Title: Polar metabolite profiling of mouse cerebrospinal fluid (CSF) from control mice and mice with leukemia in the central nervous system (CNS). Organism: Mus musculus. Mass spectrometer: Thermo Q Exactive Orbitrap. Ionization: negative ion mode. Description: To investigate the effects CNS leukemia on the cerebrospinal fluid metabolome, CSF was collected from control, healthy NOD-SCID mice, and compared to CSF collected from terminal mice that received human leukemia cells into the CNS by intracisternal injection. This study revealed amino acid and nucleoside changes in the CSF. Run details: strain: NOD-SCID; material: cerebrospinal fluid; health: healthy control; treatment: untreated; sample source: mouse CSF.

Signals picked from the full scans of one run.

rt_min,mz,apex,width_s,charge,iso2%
4.89,185.969,6.5e6,124,-,-
4.89,168.984,6.4e6,57,-,-
4.94,138.020,2.7e7,62,-,-
4.94,200.018,2.3e7,113,-,-
4.97,242.982,2.0e7,98,-,-
4.97,153.992,9.1e6,10,-,-
5.04,154.985,1.2e7,59,-,-
5.04,153.992,9.9e6,13,-,-
5.07,87.885,2.8e7,57,-,-
5.07,140.982,1.9e7,93,-,-
5.10,394.931,1.2e7,101,-,-
5.10,304.978,9.0e6,44,-,-
5.12,229.987,2.7e8,111,-,-
5.12,231.990,2.8e7,107,-,-
5.12,153.992,8.5e6,10,-,-
5.15,216.979,7.5e6,109,-,-
5.18,107.991,1.5e7,6,-,-
5.26,261.980,2.9e7,105,-,-
5.26,215.995,7.5e6,109,-,-
5.26,353.975,6.2e6,80,-,-
5.28,153.992,7.8e6,11,-,-
5.31,230.990,3.7e7,106,-,-
5.31,227.005,1.9e7,103,-,-
5.31,244.973,9.4e6,48,-,-
5.31,398.968,7.6e6,100,-,-
5.31,306.967,6.6e6,22,-,-
5.34,321.985,1.3e7,109,-,-
5.34,153.992,7.7e6,8,-,-
5.36,257.982,2.8e9,111,1,11
5.36,275.980,6.5e7,109,-,-
5.36,213.992,2.1e7,105,-,-
5.36,232.974,2.0e7,109,1,-
5.36,171.988,9.9e6,108,-,-
5.36,274.980,8.6e6,99,-,-
5.36,352.981,6.2e6,29,-,-
5.39,303.975,5.1e7,109,-,-
5.39,230.981,8.7e6,70,-,-
5.41,87.885,3.0e7,21,-,-
5.41,147.030,1.8e7,16,-,-
5.43,394.987,1.8e7,105,-,-
